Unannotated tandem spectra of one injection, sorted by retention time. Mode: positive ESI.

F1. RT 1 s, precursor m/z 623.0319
331.9448   95
393.9637   189
415.9664   111
455.9829   164
475.9887   173
477.9849   314
540.0035   801
541.0077   108
558.0138   258
623.0322   999

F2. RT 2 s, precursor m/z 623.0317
393.9637   170
413.9701   128
415.9670   103
455.9836   124
475.9901   167
477.9851   272
540.0036   837
541.0070   94
558.0156   282
623.0319   999

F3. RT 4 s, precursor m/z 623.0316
393.9632   138
413.9708   126
415.9659   93
455.9820   150
475.9897   150
477.9857   274
540.0033   753
541.0073   98
558.0145   211
623.0331   999

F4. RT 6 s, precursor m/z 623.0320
331.9449   96
393.9632   184
413.9693   115
415.9666   108
455.9827   147
475.9889   171
477.9841   323
540.0038   811
558.0143   268
623.0322   999

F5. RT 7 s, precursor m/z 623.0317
393.9634   184
413.9692   115
415.9680   107
455.9835   148
475.9888   157
477.9857   328
540.0037   824
541.0075   101
558.0149   267
623.0319   999

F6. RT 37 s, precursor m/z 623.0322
393.9648   159
413.9719   96
415.9671   105
455.9816   128
475.9895   134
477.9861   266
540.0041   668
541.0060   69
558.0151   228
623.0314   999

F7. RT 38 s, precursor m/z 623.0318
331.9432   90
393.9628   194
413.9694   123
415.9688   117
455.9839   166
475.9901   183
477.9849   338
540.0042   804
558.0161   314
623.0311   999

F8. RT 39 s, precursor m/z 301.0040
108.0462   111
169.0423   53
185.0645   332
186.0719   999
187.0782   136
204.0162   154
219.0257   145
221.0449   383
222.0480   112
223.0400   220

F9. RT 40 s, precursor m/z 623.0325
393.9641   155
413.9707   107
415.9634   91
455.9838   153
475.9902   160
477.9848   281
540.0040   764
541.0057   98
558.0150   212
623.0315   999

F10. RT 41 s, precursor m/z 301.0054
107.0365   136
108.0424   93
185.0639   293
186.0712   999
187.0775   94
204.0151   140
219.0267   60
221.0425   396
222.0443   96
223.0397   140

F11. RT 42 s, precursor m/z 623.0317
393.9637   183
413.9725   77
415.9673   94
455.9820   155
475.9886   170
477.9850   279
540.0034   753
541.0077   106
558.0137   241
623.0309   999

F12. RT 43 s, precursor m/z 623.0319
393.9632   161
413.9716   99
415.9668   91
455.9827   152
475.9902   178
477.9849   302
540.0039   852
541.0059   104
558.0147   281
623.0314   999

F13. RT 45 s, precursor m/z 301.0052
108.0445   174
169.0426   97
170.0504   93
185.0640   519
186.0717   999
187.0712   162
219.0267   87
221.0419   558
222.0442   87
223.0402   115

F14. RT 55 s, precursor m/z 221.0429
107.0354   189
108.0431   642
109.0471   57
159.0589   85
169.0414   115
170.0510   135
185.0636   999
186.0712   863
187.0757   133

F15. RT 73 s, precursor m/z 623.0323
393.9633   160
413.9709   116
415.9678   120
455.9838   168
475.9889   175
477.9854   364
540.0038   896
541.0074   100
558.0139   303
623.0323   999

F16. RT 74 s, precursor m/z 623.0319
393.9644   150
413.9720   105
415.9664   109
455.9828   127
475.9902   167
477.9858   270
540.0042   720
541.0069   88
558.0152   238
623.0316   999

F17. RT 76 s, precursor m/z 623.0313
331.9448   87
393.9635   164
413.9711   104
415.9665   134
455.9819   140
475.9904   151
477.9861   297
540.0043   811
558.0168   262
623.0324   999

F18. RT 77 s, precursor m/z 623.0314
331.9439   82
393.9634   145
413.9704   89
455.9800   106
475.9903   153
477.9859   304
540.0042   719
541.0064   111
558.0151   230
623.0311   999

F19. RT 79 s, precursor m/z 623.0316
331.9444   92
393.9653   158
413.9705   114
415.9681   124
455.9836   147
475.9905   154
477.9861   335
540.0039   805
558.0166   252
623.0315   999

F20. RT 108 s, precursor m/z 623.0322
393.9639   138
413.9715   103
415.9693   94
455.9830   129
475.9921   142
477.9853   274
540.0047   725
541.0052   91
558.0153   213
623.0325   999

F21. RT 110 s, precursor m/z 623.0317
331.9453   105
393.9629   156
413.9695   101
415.9664   99
455.9825   128
475.9896   159
477.9865   269
540.0045   741
558.0162   257
623.0321   999

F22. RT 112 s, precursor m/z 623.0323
393.9635   146
413.9702   103
415.9662   97
455.9823   124
475.9909   160
477.9851   301
540.0043   763
541.0074   101
558.0148   270
623.0320   999

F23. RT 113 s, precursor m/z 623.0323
393.9625   156
413.9714   129
415.9674   90
455.9836   147
475.9905   166
477.9862   280
540.0036   767
541.0059   99
558.0146   267
623.0313   999

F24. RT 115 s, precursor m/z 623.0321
393.9648   128
413.9695   97
415.9678   79
455.9826   123
475.9893   153
477.9857   271
540.0039   735
541.0046   81
558.0151   262
623.0317   999

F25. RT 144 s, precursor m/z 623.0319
331.9448   91
393.9625   181
413.9720   109
455.9832   156
475.9894   180
477.9854   294
540.0038   853
541.0073   106
558.0145   284
623.0315   999

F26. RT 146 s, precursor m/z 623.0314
331.9439   100
393.9630   196
413.9734   118
455.9827   141
475.9894   146
477.9862   292
540.0049   765
541.0068   103
558.0133   231
623.0322   999

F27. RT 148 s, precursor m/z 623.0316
331.9447   98
393.9660   156
413.9711   122
415.9660   111
455.9839   139
475.9902   170
477.9862   313
540.0049   855
558.0154   279
623.0316   999

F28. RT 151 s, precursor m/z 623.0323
393.9638   142
413.9695   99
415.9659   104
455.9809   131
475.9888   159
477.9858   295
540.0035   782
541.0055   100
558.0157   256
623.0328   999

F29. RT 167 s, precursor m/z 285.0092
65.0082   42
92.0235   836
108.0202   999
109.0240   82
110.0336   32
129.9939   137
155.9907   935
156.9955   58
184.0571   46
285.0084   28

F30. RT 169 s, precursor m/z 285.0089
65.0097   39
92.0232   810
93.0266   45
108.0199   999
109.0236   57
110.0361   48
129.9942   99
131.9910   47
155.9910   821
156.9938   53

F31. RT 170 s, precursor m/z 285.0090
65.0122   49
92.0233   767
93.0265   101
108.0198   999
109.0228   86
110.0344   100
129.9937   93
131.9926   38
155.9911   803
156.9942   41

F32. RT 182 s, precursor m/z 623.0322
331.9455   89
393.9636   174
413.9713   95
415.9666   94
455.9824   155
475.9897   159
477.9855   300
540.0035   746
558.0155   251
623.0312   999

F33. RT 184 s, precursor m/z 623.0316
393.9637   159
413.9714   91
415.9681   93
455.9832   139
475.9899   162
477.9853   278
540.0042   748
541.0063   78
558.0161   233
623.0319   999

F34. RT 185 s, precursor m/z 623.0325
393.9636   160
413.9702   105
415.9660   121
455.9827   139
475.9901   154
477.9850   288
540.0042   763
541.0049   102
558.0151   219
623.0321   999

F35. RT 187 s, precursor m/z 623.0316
393.9646   165
413.9715   107
415.9653   97
455.9834   151
475.9898   149
477.9847   315
540.0038   788
541.0066   89
558.0152   234
623.0317   999

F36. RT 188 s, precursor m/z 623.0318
393.9634   186
413.9709   93
415.9671   99
455.9834   154
475.9881   175
477.9866   273
540.0040   785
541.0043   113
558.0164   240
623.0319   999

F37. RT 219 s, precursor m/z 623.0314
393.9630   146
413.9701   102
415.9661   94
455.9830   152
475.9903   136
477.9871   275
540.0045   772
541.0059   97
558.0152   224
623.0321   999

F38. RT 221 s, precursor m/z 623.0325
331.9443   85
393.9644   137
413.9705   96
415.9665   99
455.9836   156
475.9887   154
477.9846   269
540.0046   748
558.0147   242
623.0327   999

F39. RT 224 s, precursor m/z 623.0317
393.9612   175
413.9686   113
415.9664   106
455.9839   125
475.9903   179
477.9849   284
540.0041   758
541.0045   103
558.0145   251
623.0314   999

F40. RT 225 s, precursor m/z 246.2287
70.0367   49
88.0490   93
102.0664   47
106.0623   114
154.0527   13
184.1864   23
202.2009   35
228.2167   155
229.2195   31
246.2284   999

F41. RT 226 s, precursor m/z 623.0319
393.9645   149
413.9693   92
415.9663   88
455.9832   134
475.9902   153
477.9849   283
540.0038   723
541.0066   76
558.0142   245
623.0317   999

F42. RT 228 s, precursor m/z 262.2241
88.0490   189
118.0630   29
122.0568   28
214.2007   999
215.2060   151
244.2172   32
262.2236   343

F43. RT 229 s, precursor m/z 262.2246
86.0331   32
86.0711   37
88.0487   248
118.0607   97
122.0553   41
214.2006   999
215.2071   130
236.9369   32
244.2085   33
262.2243   345

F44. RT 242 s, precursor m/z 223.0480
73.0184   79
151.0009   57
176.9606   58
190.9828   722
191.9826   75
192.9812   76
207.0154   884
208.0183   180
208.9961   999
209.9938   109

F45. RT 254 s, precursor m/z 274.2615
70.0366   46
71.0592   17
84.9321   18
88.0492   109
91.0315   15
102.0671   39
106.0599   42
230.2332   21
256.2492   130
274.2627   999

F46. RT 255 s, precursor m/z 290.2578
74.0319   26
88.0491   207
118.0634   72
122.0578   33
228.2155   16
242.2338   999
243.2363   130
272.2455   39
273.2507   19
290.2564   382

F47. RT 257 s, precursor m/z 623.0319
393.9635   158
413.9707   99
415.9684   89
455.9818   151
475.9887   143
477.9859   244
540.0040   727
541.0062   90
558.0164   210
623.0319   999

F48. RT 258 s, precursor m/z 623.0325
393.9643   174
413.9695   101
415.9633   133
455.9834   140
475.9901   183
477.9840   327
540.0043   822
541.0058   96
558.0155   252
623.0321   999

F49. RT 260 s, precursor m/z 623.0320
393.9634   156
413.9700   103
415.9650   107
455.9826   167
475.9901   150
477.9862   298
540.0037   732
541.0063   99
558.0135   236
623.0318   999

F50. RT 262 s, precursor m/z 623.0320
331.9425   94
393.9635   135
413.9690   97
415.9672   101
455.9818   127
475.9901   148
477.9851   288
540.0035   757
558.0146   195
623.0322   999

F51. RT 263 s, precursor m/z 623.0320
393.9644   154
413.9721   104
415.9658   111
455.9838   141
475.9904   172
477.9868   311
540.0033   738
541.0080   98
558.0148   223
623.0319   999

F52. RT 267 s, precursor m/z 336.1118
250.9301   43
308.0774   132
336.1109   999

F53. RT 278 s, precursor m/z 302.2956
88.0493   53
91.0250   38
102.0638   37
106.0610   80
155.0385   38
284.2826   158
302.2939   999

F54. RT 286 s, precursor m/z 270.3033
85.0724   17
102.1018   22
184.1862   39
186.2036   337
187.2072   48
270.3036   999

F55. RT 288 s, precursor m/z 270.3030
84.9305   22
102.1030   36
149.0402   35
153.0154   22
160.9042   23
184.1879   34
186.2037   310
187.2076   60
270.3023   999

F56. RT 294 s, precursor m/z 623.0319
393.9648   175
413.9721   150
415.9670   126
455.9832   173
475.9892   195
477.9851   283
540.0038   836
541.0076   110
558.0153   218
623.0320   999

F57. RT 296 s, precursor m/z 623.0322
331.9452   88
393.9628   161
413.9713   85
455.9833   155
475.9896   166
477.9853   334
540.0040   761
541.0064   90
558.0160   275
623.0316   999

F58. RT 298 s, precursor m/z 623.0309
331.9449   86
393.9625   155
413.9720   90
415.9666   90
455.9854   139
475.9907   157
477.9849   268
540.0035   768
558.0157   266
623.0315   999

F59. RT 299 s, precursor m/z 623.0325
393.9633   188
413.9723   129
415.9658   114
455.9816   198
475.9902   181
477.9857   352
540.0043   817
541.0055   141
558.0161   276
623.0327   999

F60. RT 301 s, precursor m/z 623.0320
331.9446   85
393.9638   167
413.9703   100
415.9666   101
455.9843   151
475.9908   161
477.9856   342
540.0037   807
558.0148   279
623.0317   999

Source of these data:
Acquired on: impact HD
Study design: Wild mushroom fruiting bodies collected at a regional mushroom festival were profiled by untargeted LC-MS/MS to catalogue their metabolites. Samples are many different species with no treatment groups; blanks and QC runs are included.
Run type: blank
Title: Mount Pisgah Mushrooms 2019 Samples
Tags: Mushrooms, Mount Pisgah
Accession: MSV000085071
